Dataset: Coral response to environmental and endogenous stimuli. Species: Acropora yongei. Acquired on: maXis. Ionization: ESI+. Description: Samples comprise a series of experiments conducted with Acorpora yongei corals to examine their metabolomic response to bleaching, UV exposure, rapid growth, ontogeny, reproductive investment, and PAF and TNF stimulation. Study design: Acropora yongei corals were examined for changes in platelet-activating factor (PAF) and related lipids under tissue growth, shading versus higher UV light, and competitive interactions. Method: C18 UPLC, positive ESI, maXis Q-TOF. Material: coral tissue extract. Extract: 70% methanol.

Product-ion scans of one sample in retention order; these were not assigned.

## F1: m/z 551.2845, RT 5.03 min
(129.102, 75)
(156.041, 110)
(184.039, 78)
(185.042, 73)
(203.056, 69)
(263.123, 75)
(276.081, 78)
(307.191, 70)
(310.212, 77)
(327.860, 68)
(346.318, 75)
(373.147, 67)
(377.236, 70)
(398.362, 67)
(493.247, 79)
(548.261, 161)
(549.269, 505)
(551.284, 1000)

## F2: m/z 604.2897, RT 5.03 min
(107.049, 95)
(109.102, 93)
(151.112, 160)
(155.108, 314)
(184.074, 1000)
(185.074, 239)
(186.075, 169)
(203.148, 134)
(211.142, 135)
(247.170, 98)
(261.109, 96)
(309.220, 120)
(327.232, 134)
(345.239, 132)
(401.264, 123)
(427.923, 106)
(501.279, 109)
(602.348, 146)

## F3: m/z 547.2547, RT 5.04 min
(141.091, 279)
(152.944, 293)
(163.107, 252)
(167.109, 266)
(195.122, 279)
(241.081, 351)
(268.013, 288)
(350.824, 239)
(352.269, 261)
(353.143, 239)
(359.138, 275)
(386.203, 261)
(387.295, 248)
(413.085, 239)
(492.977, 279)
(532.270, 270)
(545.199, 329)
(547.255, 1000)

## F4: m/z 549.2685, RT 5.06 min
(104.102, 135)
(132.100, 131)
(133.973, 114)
(139.032, 131)
(186.056, 137)
(197.075, 120)
(201.048, 154)
(251.168, 112)
(259.083, 135)
(307.114, 123)
(358.124, 271)
(359.134, 173)
(361.138, 108)
(390.236, 110)
(403.338, 125)
(491.245, 112)
(547.253, 146)
(549.264, 1000)

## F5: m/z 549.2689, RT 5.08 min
(104.106, 99)
(105.071, 67)
(132.095, 91)
(157.044, 87)
(159.018, 67)
(159.117, 71)
(184.079, 86)
(284.130, 72)
(289.117, 87)
(325.359, 96)
(333.163, 69)
(338.048, 72)
(387.206, 125)
(391.215, 72)
(471.976, 78)
(547.254, 304)
(547.635, 73)
(549.266, 1000)

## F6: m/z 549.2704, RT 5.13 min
(104.107, 540)
(105.110, 123)
(109.105, 127)
(132.103, 464)
(141.017, 118)
(184.087, 118)
(234.132, 130)
(253.102, 136)
(283.102, 152)
(305.205, 123)
(333.173, 152)
(335.980, 141)
(368.451, 134)
(534.336, 1000)
(534.429, 136)
(546.276, 152)
(547.255, 170)
(549.263, 774)

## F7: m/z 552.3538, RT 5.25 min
(97.991, 133)
(104.108, 693)
(132.102, 419)
(184.074, 229)
(216.060, 152)
(250.109, 138)
(314.958, 138)
(338.993, 145)
(389.231, 145)
(470.387, 136)
(506.352, 133)
(531.466, 138)
(534.339, 641)
(535.336, 160)
(538.333, 136)
(550.339, 567)
(550.396, 150)
(552.355, 1000)

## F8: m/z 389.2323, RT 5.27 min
(119.086, 157)
(121.098, 157)
(130.069, 195)
(131.093, 195)
(146.990, 165)
(156.999, 154)
(182.033, 190)
(189.089, 298)
(207.009, 195)
(208.872, 171)
(252.112, 154)
(256.982, 154)
(262.067, 222)
(265.065, 201)
(272.064, 152)
(344.205, 168)
(349.114, 314)
(389.228, 1000)

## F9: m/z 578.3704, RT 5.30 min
(95.086, 234)
(104.106, 230)
(132.098, 194)
(178.110, 197)
(184.073, 487)
(313.117, 188)
(361.875, 207)
(385.728, 197)
(388.096, 217)
(427.247, 290)
(482.747, 237)
(488.839, 211)
(523.239, 184)
(542.274, 227)
(560.365, 415)
(561.345, 263)
(576.375, 191)
(578.367, 1000)

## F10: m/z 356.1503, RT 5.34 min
(131.001, 313)
(147.029, 412)
(156.034, 735)
(158.999, 355)
(161.130, 139)
(194.093, 351)
(198.051, 174)
(201.007, 192)
(219.049, 282)
(228.057, 266)
(237.026, 162)
(261.029, 307)
(275.121, 1000)
(279.036, 149)
(293.052, 354)
(311.068, 261)
(313.148, 249)
(356.149, 280)

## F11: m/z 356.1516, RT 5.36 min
(97.027, 165)
(147.030, 246)
(156.035, 411)
(158.997, 198)
(194.091, 343)
(199.027, 159)
(203.099, 326)
(217.035, 155)
(228.058, 494)
(237.061, 242)
(238.077, 153)
(262.048, 159)
(275.121, 1000)
(287.165, 157)
(293.055, 203)
(311.066, 203)
(313.140, 225)
(356.152, 450)

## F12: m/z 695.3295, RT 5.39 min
(147.115, 154)
(181.116, 186)
(183.028, 159)
(231.124, 142)
(233.116, 151)
(237.108, 133)
(343.035, 148)
(344.822, 148)
(355.211, 162)
(375.228, 145)
(383.164, 145)
(474.787, 142)
(501.215, 148)
(537.200, 136)
(551.288, 177)
(555.211, 148)
(674.139, 159)
(695.325, 1000)

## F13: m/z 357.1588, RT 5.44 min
(131.001, 147)
(147.031, 335)
(149.011, 173)
(156.035, 916)
(158.995, 280)
(177.008, 171)
(194.092, 172)
(195.101, 264)
(210.046, 124)
(219.053, 209)
(228.057, 771)
(237.060, 387)
(275.120, 307)
(276.128, 1000)
(293.053, 496)
(311.066, 296)
(315.161, 346)
(357.156, 476)

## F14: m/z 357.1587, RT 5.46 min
(97.033, 144)
(110.010, 148)
(147.033, 135)
(156.036, 1000)
(158.991, 214)
(182.036, 209)
(191.036, 183)
(194.092, 273)
(196.088, 138)
(219.050, 236)
(228.059, 620)
(237.060, 353)
(276.129, 446)
(293.054, 287)
(294.057, 136)
(311.062, 355)
(315.158, 491)
(357.155, 396)

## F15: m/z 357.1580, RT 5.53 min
(122.108, 206)
(144.049, 203)
(149.012, 194)
(156.037, 246)
(161.012, 294)
(161.134, 200)
(182.030, 211)
(195.106, 463)
(219.013, 289)
(237.064, 209)
(267.121, 332)
(276.129, 1000)
(286.117, 209)
(293.058, 628)
(294.090, 211)
(311.065, 503)
(355.188, 397)
(357.157, 603)

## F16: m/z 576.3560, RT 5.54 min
(104.106, 521)
(132.105, 164)
(137.054, 184)
(149.131, 187)
(173.097, 161)
(175.074, 167)
(197.115, 172)
(207.121, 152)
(211.145, 158)
(234.105, 170)
(321.216, 167)
(335.175, 190)
(371.399, 155)
(435.054, 190)
(447.112, 181)
(532.802, 167)
(561.365, 254)
(576.353, 1000)

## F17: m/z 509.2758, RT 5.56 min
(123.045, 50)
(171.110, 53)
(177.012, 47)
(203.049, 105)
(225.092, 43)
(227.055, 50)
(228.973, 45)
(229.184, 43)
(254.107, 45)
(321.124, 50)
(323.181, 40)
(347.234, 48)
(397.274, 45)
(422.797, 45)
(449.283, 43)
(491.255, 39)
(495.982, 47)
(509.272, 1000)

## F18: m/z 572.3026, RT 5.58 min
(104.105, 218)
(117.073, 255)
(119.086, 237)
(122.102, 151)
(175.146, 220)
(183.117, 220)
(189.161, 172)
(225.149, 153)
(228.184, 155)
(241.195, 165)
(243.047, 153)
(289.146, 169)
(295.230, 158)
(313.251, 348)
(331.265, 181)
(369.281, 169)
(387.289, 1000)
(388.290, 506)

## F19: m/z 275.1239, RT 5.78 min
(97.026, 255)
(98.976, 248)
(99.985, 452)
(109.026, 187)
(119.085, 189)
(131.001, 912)
(138.023, 228)
(140.986, 259)
(143.003, 199)
(149.012, 1000)
(156.038, 269)
(158.997, 257)
(170.961, 187)
(171.001, 197)
(212.942, 195)
(227.021, 265)
(235.130, 406)
(251.041, 191)

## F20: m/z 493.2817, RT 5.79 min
(95.084, 204)
(105.068, 165)
(107.085, 157)
(119.085, 256)
(127.038, 207)
(131.085, 168)
(132.093, 177)
(133.120, 118)
(135.117, 177)
(147.117, 189)
(173.133, 128)
(184.074, 1000)
(197.142, 123)
(220.931, 163)
(241.196, 133)
(333.240, 177)
(406.277, 123)
(407.273, 155)

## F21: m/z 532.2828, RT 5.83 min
(104.110, 663)
(191.112, 673)
(209.079, 561)
(209.128, 582)
(262.151, 592)
(293.063, 623)
(353.262, 684)
(359.125, 592)
(386.159, 816)
(432.467, 582)
(436.134, 775)
(437.489, 602)
(440.838, 602)
(447.234, 571)
(450.240, 714)
(452.252, 633)
(475.273, 602)
(532.278, 1000)

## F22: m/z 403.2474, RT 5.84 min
(109.099, 185)
(121.031, 199)
(139.044, 209)
(150.102, 182)
(184.085, 271)
(195.036, 212)
(197.073, 192)
(215.081, 226)
(224.949, 226)
(244.084, 175)
(254.910, 182)
(265.004, 185)
(265.153, 182)
(274.219, 212)
(286.878, 219)
(288.120, 233)
(343.025, 192)
(403.244, 1000)

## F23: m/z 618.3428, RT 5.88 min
(106.050, 169)
(120.080, 190)
(175.148, 307)
(219.069, 175)
(237.037, 172)
(258.036, 177)
(293.069, 185)
(337.061, 180)
(359.297, 310)
(404.254, 220)
(433.331, 1000)
(434.327, 402)
(446.329, 204)
(459.838, 172)
(535.291, 204)
(536.295, 212)
(552.236, 254)
(618.350, 180)

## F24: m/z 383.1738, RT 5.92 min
(139.070, 233)
(143.017, 233)
(185.017, 216)
(221.119, 243)
(228.054, 431)
(229.035, 219)
(237.059, 250)
(244.106, 233)
(245.111, 226)
(281.236, 233)
(294.051, 205)
(302.145, 1000)
(303.145, 216)
(325.029, 247)
(327.095, 219)
(338.960, 219)
(381.157, 226)
(383.177, 384)

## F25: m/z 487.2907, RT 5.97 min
(104.105, 228)
(117.996, 121)
(135.120, 163)
(170.990, 109)
(181.116, 113)
(203.154, 119)
(250.957, 129)
(266.039, 102)
(305.248, 102)
(310.689, 125)
(331.024, 117)
(333.167, 131)
(357.167, 111)
(360.927, 127)
(366.308, 121)
(399.173, 119)
(423.804, 111)
(487.287, 1000)

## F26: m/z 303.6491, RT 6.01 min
(104.104, 304)
(109.105, 160)
(112.990, 138)
(121.020, 142)
(125.000, 596)
(154.939, 177)
(158.037, 265)
(162.946, 354)
(167.042, 183)
(181.023, 302)
(181.970, 135)
(182.025, 165)
(184.071, 1000)
(190.062, 161)
(210.964, 217)
(212.232, 202)
(240.037, 173)
(240.095, 423)

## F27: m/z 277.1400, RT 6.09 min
(93.070, 176)
(97.030, 265)
(107.091, 178)
(119.014, 149)
(125.015, 163)
(131.001, 562)
(138.027, 163)
(147.031, 644)
(149.011, 344)
(156.034, 1000)
(162.018, 149)
(191.025, 275)
(191.139, 171)
(193.975, 166)
(203.022, 218)
(212.952, 230)
(215.952, 153)
(274.928, 161)

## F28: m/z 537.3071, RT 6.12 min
(105.108, 97)
(166.092, 108)
(202.176, 98)
(275.169, 105)
(277.117, 95)
(279.055, 188)
(281.070, 97)
(285.215, 97)
(290.133, 98)
(330.148, 97)
(330.263, 128)
(357.125, 97)
(382.020, 128)
(401.386, 106)
(447.177, 110)
(535.275, 103)
(535.336, 103)
(537.308, 1000)

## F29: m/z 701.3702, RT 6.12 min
(111.077, 577)
(147.028, 500)
(219.069, 500)
(233.028, 625)
(239.162, 577)
(271.172, 577)
(341.166, 817)
(345.199, 481)
(346.224, 490)
(359.195, 1000)
(365.173, 875)
(379.233, 490)
(387.243, 538)
(512.493, 529)
(542.868, 558)
(596.826, 481)
(611.171, 558)
(623.324, 510)

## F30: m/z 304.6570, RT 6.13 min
(91.056, 231)
(107.084, 160)
(125.002, 389)
(130.024, 156)
(159.053, 224)
(166.058, 260)
(171.115, 165)
(181.025, 222)
(184.072, 816)
(198.964, 212)
(202.963, 167)
(212.236, 340)
(226.171, 149)
(230.998, 156)
(240.100, 1000)
(253.080, 177)
(262.032, 160)
(269.114, 210)

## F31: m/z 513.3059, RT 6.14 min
(132.102, 99)
(133.062, 81)
(149.131, 91)
(156.036, 99)
(176.153, 85)
(184.072, 117)
(241.078, 97)
(249.172, 85)
(258.097, 96)
(259.077, 124)
(265.079, 114)
(289.070, 103)
(331.918, 84)
(380.424, 99)
(387.180, 91)
(478.250, 82)
(497.205, 87)
(513.303, 1000)

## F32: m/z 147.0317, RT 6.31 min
(95.086, 92)
(97.991, 96)
(104.009, 86)
(106.003, 275)
(107.078, 141)
(115.053, 94)
(118.064, 111)
(119.016, 84)
(120.079, 197)
(122.023, 129)
(124.013, 133)
(132.075, 72)
(134.096, 299)
(135.104, 1000)
(136.107, 111)
(136.905, 66)
(136.933, 66)

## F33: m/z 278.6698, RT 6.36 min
(104.105, 478)
(112.990, 622)
(136.930, 886)
(154.942, 341)
(172.952, 485)
(180.959, 378)
(184.070, 679)
(190.963, 358)
(192.956, 1000)
(197.998, 217)
(199.970, 234)
(210.969, 368)
(228.978, 565)
(229.992, 278)
(230.958, 381)
(231.094, 258)
(255.118, 334)
(273.135, 472)

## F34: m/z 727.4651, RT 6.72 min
(135.074, 671)
(197.075, 633)
(217.082, 734)
(243.016, 810)
(249.144, 734)
(281.143, 658)
(290.177, 810)
(311.148, 646)
(331.230, 772)
(351.204, 620)
(364.242, 633)
(369.202, 1000)
(387.211, 722)
(419.184, 759)
(518.856, 595)
(525.231, 684)
(527.898, 798)
(601.761, 608)

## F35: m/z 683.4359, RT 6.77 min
(157.081, 167)
(158.959, 135)
(184.076, 135)
(265.156, 138)
(287.225, 122)
(319.307, 151)
(363.202, 135)
(365.272, 167)
(369.235, 244)
(375.178, 138)
(376.281, 119)
(378.919, 156)
(389.199, 151)
(393.226, 141)
(408.860, 125)
(532.131, 133)
(670.435, 159)
(683.433, 1000)

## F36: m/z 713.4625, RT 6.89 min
(137.058, 55)
(298.883, 66)
(351.129, 55)
(363.215, 1000)
(364.219, 195)
(365.156, 65)
(365.225, 72)
(366.162, 66)
(371.187, 57)
(373.235, 603)
(374.240, 143)
(375.240, 62)
(397.198, 67)
(397.233, 59)
(410.213, 61)
(419.019, 68)
(445.307, 72)
(571.159, 80)

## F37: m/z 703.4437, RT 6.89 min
(184.078, 86)
(185.085, 113)
(293.093, 84)
(307.236, 88)
(325.179, 104)
(350.886, 99)
(355.220, 136)
(363.212, 1000)
(364.216, 308)
(365.245, 99)
(366.154, 107)
(373.234, 141)
(374.239, 92)
(391.216, 83)
(397.237, 104)
(403.913, 84)
(415.810, 84)
(437.926, 118)

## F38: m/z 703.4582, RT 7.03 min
(185.071, 169)
(224.095, 166)
(291.168, 164)
(297.230, 158)
(327.191, 416)
(328.189, 200)
(331.175, 166)
(369.192, 164)
(373.230, 143)
(397.218, 169)
(399.248, 1000)
(400.058, 164)
(400.255, 452)
(401.271, 148)
(449.255, 146)
(537.197, 140)
(565.172, 166)
(571.230, 140)

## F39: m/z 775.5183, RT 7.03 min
(122.033, 84)
(158.957, 91)
(158.967, 83)
(215.089, 89)
(243.938, 81)
(324.193, 98)
(358.906, 98)
(397.221, 81)
(397.261, 103)
(399.250, 1000)
(400.255, 232)
(413.262, 88)
(443.235, 129)
(577.746, 83)
(595.784, 115)
(625.999, 117)
(637.895, 93)
(730.319, 93)

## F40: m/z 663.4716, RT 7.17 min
(106.063, 189)
(123.042, 135)
(184.071, 406)
(185.082, 159)
(193.083, 210)
(225.035, 150)
(292.903, 132)
(327.186, 159)
(336.240, 174)
(396.219, 135)
(398.906, 168)
(399.258, 165)
(400.266, 204)
(419.256, 165)
(458.887, 135)
(532.366, 207)
(585.229, 144)
(663.464, 1000)

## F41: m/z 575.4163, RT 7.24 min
(111.083, 128)
(173.023, 139)
(192.948, 134)
(200.952, 92)
(207.144, 111)
(210.104, 117)
(232.967, 132)
(277.282, 119)
(289.158, 128)
(295.018, 124)
(303.192, 141)
(353.209, 128)
(389.299, 117)
(393.332, 117)
(519.360, 122)
(527.381, 109)
(573.335, 102)
(575.408, 1000)

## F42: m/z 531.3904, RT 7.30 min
(140.139, 1000)
(158.962, 712)
(198.898, 644)
(238.074, 767)
(247.018, 712)
(329.215, 575)
(333.137, 630)
(342.902, 699)
(347.213, 726)
(353.213, 589)
(359.909, 685)
(361.160, 603)
(373.934, 630)
(389.324, 781)
(421.250, 753)
(455.006, 603)
(504.276, 603)
(518.769, 603)

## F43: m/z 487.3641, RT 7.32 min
(123.042, 573)
(192.959, 450)
(199.109, 539)
(221.033, 528)
(327.931, 450)
(367.186, 1000)
(368.191, 618)
(388.203, 495)
(394.988, 629)
(402.267, 438)
(404.286, 483)
(419.166, 450)
(429.336, 697)
(452.230, 495)
(453.175, 539)
(462.226, 506)
(471.052, 517)
(485.268, 539)

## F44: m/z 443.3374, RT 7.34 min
(123.113, 111)
(176.084, 95)
(181.079, 120)
(243.060, 87)
(246.997, 80)
(250.157, 72)
(261.133, 108)
(267.092, 90)
(285.953, 108)
(297.094, 83)
(314.020, 71)
(357.171, 74)
(367.212, 67)
(381.019, 117)
(385.257, 78)
(423.378, 94)
(435.819, 80)
(443.333, 1000)

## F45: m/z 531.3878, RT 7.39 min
(155.083, 134)
(181.087, 111)
(208.177, 116)
(285.135, 131)
(306.104, 139)
(329.211, 144)
(364.281, 109)
(381.238, 96)
(395.484, 172)
(423.821, 126)
(440.100, 111)
(454.851, 144)
(466.843, 164)
(472.195, 96)
(476.855, 162)
(486.407, 126)
(500.255, 99)
(531.390, 1000)

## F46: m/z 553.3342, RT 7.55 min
(105.070, 387)
(121.103, 390)
(173.094, 398)
(181.104, 336)
(183.117, 353)
(187.074, 489)
(189.134, 336)
(195.117, 384)
(199.078, 367)
(211.147, 424)
(219.119, 506)
(221.134, 412)
(235.148, 1000)
(237.164, 460)
(249.162, 407)
(251.134, 381)
(302.201, 362)
(553.328, 627)

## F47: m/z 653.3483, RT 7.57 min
(123.120, 141)
(128.953, 113)
(169.109, 120)
(273.185, 118)
(356.215, 113)
(432.289, 113)
(433.225, 122)
(482.240, 122)
(503.267, 130)
(557.296, 179)
(561.276, 145)
(575.311, 378)
(576.300, 162)
(593.323, 187)
(635.339, 288)
(636.344, 250)
(647.027, 116)
(653.344, 1000)

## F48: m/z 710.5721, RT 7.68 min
(107.966, 120)
(135.007, 159)
(200.947, 113)
(230.961, 107)
(304.914, 107)
(328.313, 102)
(330.198, 102)
(351.144, 102)
(355.224, 1000)
(356.229, 279)
(376.324, 122)
(378.334, 416)
(379.227, 133)
(379.338, 120)
(380.345, 122)
(438.214, 124)
(669.328, 120)
(671.440, 133)

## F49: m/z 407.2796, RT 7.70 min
(119.079, 160)
(123.073, 168)
(133.099, 138)
(149.026, 188)
(191.178, 122)
(224.096, 124)
(249.119, 124)
(253.143, 119)
(278.151, 155)
(282.182, 124)
(295.148, 174)
(320.859, 122)
(333.327, 149)
(345.273, 144)
(349.178, 144)
(393.195, 141)
(405.303, 188)
(407.277, 1000)

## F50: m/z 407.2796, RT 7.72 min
(115.078, 89)
(122.058, 80)
(135.002, 89)
(136.117, 90)
(149.027, 107)
(151.030, 85)
(169.045, 83)
(186.915, 95)
(191.145, 124)
(203.151, 157)
(245.233, 99)
(281.179, 180)
(282.174, 189)
(295.149, 321)
(296.152, 157)
(297.159, 100)
(305.237, 92)
(407.277, 1000)

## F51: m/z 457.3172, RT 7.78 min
(155.035, 157)
(177.081, 136)
(209.082, 175)
(231.118, 122)
(289.107, 154)
(297.213, 128)
(310.106, 107)
(313.208, 116)
(319.186, 104)
(331.211, 140)
(359.102, 187)
(373.199, 113)
(385.826, 157)
(386.217, 148)
(397.222, 169)
(401.286, 142)
(423.213, 208)
(457.318, 1000)

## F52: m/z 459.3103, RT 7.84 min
(107.082, 130)
(184.069, 198)
(187.102, 162)
(188.912, 130)
(195.940, 141)
(244.137, 144)
(247.178, 120)
(286.174, 138)
(351.887, 151)
(359.159, 120)
(359.253, 120)
(361.164, 149)
(417.241, 146)
(426.261, 128)
(441.297, 345)
(443.160, 112)
(457.348, 1000)
(457.437, 183)

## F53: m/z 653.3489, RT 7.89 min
(96.090, 127)
(203.143, 123)
(299.121, 123)
(323.142, 131)
(327.211, 139)
(349.213, 655)
(350.218, 131)
(365.163, 157)
(561.278, 143)
(575.319, 323)
(592.345, 161)
(593.320, 208)
(609.359, 139)
(610.356, 135)
(635.332, 248)
(635.338, 375)
(636.343, 212)
(653.340, 1000)

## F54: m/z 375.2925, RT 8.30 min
(95.083, 159)
(97.063, 171)
(109.067, 177)
(119.084, 177)
(121.098, 168)
(123.078, 923)
(123.115, 162)
(131.081, 150)
(135.084, 194)
(160.124, 150)
(163.114, 150)
(175.145, 162)
(179.144, 1000)
(180.140, 203)
(191.140, 318)
(197.136, 168)
(235.141, 153)
(313.208, 171)

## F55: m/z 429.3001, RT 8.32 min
(108.085, 113)
(125.095, 123)
(129.048, 116)
(158.967, 153)
(158.997, 134)
(164.937, 146)
(181.046, 141)
(193.114, 111)
(236.074, 125)
(261.217, 113)
(299.185, 127)
(377.239, 178)
(389.303, 118)
(397.273, 134)
(411.288, 1000)
(412.282, 322)
(427.333, 236)
(427.744, 123)

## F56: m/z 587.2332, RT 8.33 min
(112.081, 81)
(158.967, 71)
(239.088, 77)
(301.220, 91)
(307.235, 61)
(309.255, 65)
(321.119, 75)
(440.883, 95)
(482.213, 55)
(510.304, 70)
(512.217, 60)
(527.208, 145)
(528.217, 57)
(543.237, 212)
(544.238, 57)
(545.443, 77)
(547.173, 60)
(587.225, 1000)

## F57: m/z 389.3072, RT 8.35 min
(98.068, 146)
(107.969, 170)
(121.104, 143)
(123.079, 649)
(136.084, 252)
(137.133, 193)
(145.101, 158)
(148.121, 158)
(149.021, 146)
(149.131, 151)
(163.175, 170)
(177.125, 170)
(179.142, 1000)
(180.149, 393)
(205.161, 158)
(207.167, 165)
(358.275, 161)
(387.203, 141)

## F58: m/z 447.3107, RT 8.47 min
(106.950, 144)
(107.967, 128)
(150.126, 159)
(158.960, 133)
(184.074, 156)
(223.102, 174)
(243.938, 141)
(252.947, 138)
(254.075, 128)
(309.203, 131)
(337.135, 138)
(341.133, 133)
(357.219, 146)
(388.442, 138)
(391.272, 159)
(415.281, 433)
(416.285, 228)
(447.312, 1000)

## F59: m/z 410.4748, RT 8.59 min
(107.966, 73)
(150.131, 104)
(156.999, 69)
(175.991, 107)
(181.151, 89)
(186.224, 84)
(190.919, 75)
(192.070, 89)
(214.256, 100)
(224.949, 67)
(242.287, 73)
(279.161, 89)
(309.196, 71)
(334.166, 87)
(334.883, 82)
(355.146, 75)
(360.234, 100)
(410.473, 1000)

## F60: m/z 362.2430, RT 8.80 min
(150.126, 184)
(158.965, 126)
(176.895, 138)
(226.957, 141)
(250.112, 77)
(307.225, 98)
(319.175, 123)
(321.240, 95)
(362.241, 1000)

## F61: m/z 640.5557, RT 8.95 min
(111.083, 146)
(137.138, 167)
(193.106, 139)
(226.957, 139)
(257.189, 129)
(267.270, 136)
(281.122, 154)
(282.877, 139)
(294.956, 194)
(297.203, 232)
(299.220, 131)
(352.925, 154)
(355.832, 151)
(414.780, 126)
(437.813, 129)
(541.430, 144)
(638.533, 129)
(640.548, 1000)

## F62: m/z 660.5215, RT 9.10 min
(154.028, 71)
(197.078, 51)
(262.252, 330)
(263.255, 180)
(280.261, 225)
(393.234, 53)
(446.918, 75)
(500.481, 348)
(501.488, 157)
(517.754, 66)
(518.384, 85)
(518.491, 1000)
(518.556, 71)
(519.494, 246)
(520.518, 72)
(598.466, 170)
(604.884, 53)
(657.438, 60)

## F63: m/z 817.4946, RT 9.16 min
(158.961, 160)
(184.067, 166)
(200.943, 166)
(202.181, 173)
(226.948, 274)
(243.947, 160)
(266.984, 195)
(321.858, 143)
(326.904, 130)
(360.329, 130)
(369.881, 137)
(423.958, 124)
(543.283, 153)
(619.488, 134)
(635.466, 130)
(758.527, 137)
(804.900, 150)
(817.483, 1000)

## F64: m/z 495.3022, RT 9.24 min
(144.996, 95)
(158.965, 69)
(161.130, 106)
(176.972, 92)
(185.890, 79)
(212.236, 79)
(226.953, 85)
(233.186, 76)
(263.121, 79)
(316.231, 88)
(335.178, 88)
(362.864, 72)
(383.199, 76)
(413.270, 70)
(426.799, 120)
(493.209, 72)
(493.245, 100)
(495.296, 1000)

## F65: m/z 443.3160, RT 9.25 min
(173.136, 99)
(175.105, 160)
(179.144, 163)
(184.890, 140)
(211.060, 122)
(213.170, 90)
(259.133, 120)
(308.874, 96)
(370.225, 160)
(389.302, 143)
(390.317, 286)
(399.287, 105)
(411.287, 956)
(412.299, 245)
(413.298, 166)
(413.307, 192)
(441.339, 93)
(443.311, 1000)

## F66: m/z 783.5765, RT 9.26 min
(133.085, 47)
(184.072, 73)
(226.950, 44)
(368.886, 41)
(379.848, 40)
(392.271, 52)
(393.296, 1000)
(394.300, 403)
(395.299, 60)
(413.264, 511)
(414.260, 152)
(421.356, 40)
(443.309, 84)
(444.311, 45)
(447.915, 41)
(514.896, 41)
(764.585, 66)
(779.531, 40)

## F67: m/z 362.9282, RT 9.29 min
(122.972, 216)
(123.076, 276)
(142.157, 251)
(158.964, 1000)
(181.090, 276)
(195.125, 186)
(203.066, 186)
(226.954, 211)
(230.077, 251)
(239.089, 241)
(247.132, 171)
(305.134, 261)
(360.368, 296)
(361.170, 206)
(361.196, 246)
(361.256, 216)
(361.282, 181)
(361.296, 296)

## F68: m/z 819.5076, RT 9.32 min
(158.965, 779)
(216.918, 702)
(226.955, 585)
(255.925, 922)
(322.863, 623)
(326.913, 1000)
(336.919, 662)
(358.142, 675)
(394.293, 637)
(394.902, 857)
(410.868, 597)
(430.306, 688)
(446.885, 883)
(493.313, 688)
(517.279, 987)
(546.850, 818)
(570.243, 675)
(817.582, 675)

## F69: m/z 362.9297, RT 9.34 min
(104.969, 253)
(158.961, 1000)
(192.117, 253)
(195.174, 320)
(226.949, 588)
(229.038, 267)
(230.057, 228)
(233.104, 384)
(238.922, 223)
(288.122, 223)
(307.190, 253)
(307.221, 233)
(327.829, 369)
(333.238, 277)
(339.197, 272)
(342.858, 243)
(361.242, 248)
(361.330, 243)

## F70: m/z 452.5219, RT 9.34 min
(158.962, 97)
(171.005, 107)
(189.138, 95)
(200.946, 115)
(221.108, 77)
(241.151, 79)
(249.162, 123)
(262.144, 117)
(278.117, 143)
(284.197, 89)
(311.151, 107)
(341.242, 125)
(379.208, 99)
(387.285, 83)
(393.292, 121)
(406.404, 121)
(413.263, 95)
(452.520, 1000)

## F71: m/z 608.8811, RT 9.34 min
(135.001, 151)
(200.953, 1000)
(226.958, 171)
(252.870, 129)
(335.105, 117)
(335.848, 117)
(336.918, 143)
(354.890, 137)
(380.865, 131)
(393.288, 197)
(404.905, 140)
(406.825, 154)
(408.883, 126)
(475.341, 134)
(545.233, 117)
(571.353, 154)
(588.375, 143)
(607.332, 131)

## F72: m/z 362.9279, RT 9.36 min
(100.939, 333)
(150.126, 94)
(158.962, 1000)
(159.020, 140)
(177.126, 246)
(179.139, 275)
(193.092, 304)
(206.165, 275)
(226.955, 503)
(296.095, 257)
(296.856, 152)
(307.190, 228)
(331.258, 117)
(346.364, 251)
(359.249, 316)
(361.190, 345)
(361.223, 234)
(361.251, 246)

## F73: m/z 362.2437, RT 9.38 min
(95.088, 123)
(107.967, 137)
(123.087, 118)
(130.070, 151)
(150.102, 92)
(158.963, 205)
(163.110, 97)
(179.145, 363)
(205.153, 127)
(222.185, 137)
(230.194, 116)
(233.050, 99)
(245.156, 111)
(259.164, 118)
(269.155, 134)
(306.034, 139)
(307.251, 137)
(362.240, 1000)

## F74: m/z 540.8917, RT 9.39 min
(112.052, 129)
(115.081, 134)
(132.984, 141)
(158.966, 213)
(171.100, 118)
(173.079, 118)
(200.952, 1000)
(201.961, 134)
(201.981, 118)
(220.882, 111)
(239.142, 115)
(252.882, 127)
(318.991, 111)
(385.237, 127)
(386.379, 118)
(393.298, 122)
(538.861, 143)
(539.305, 120)
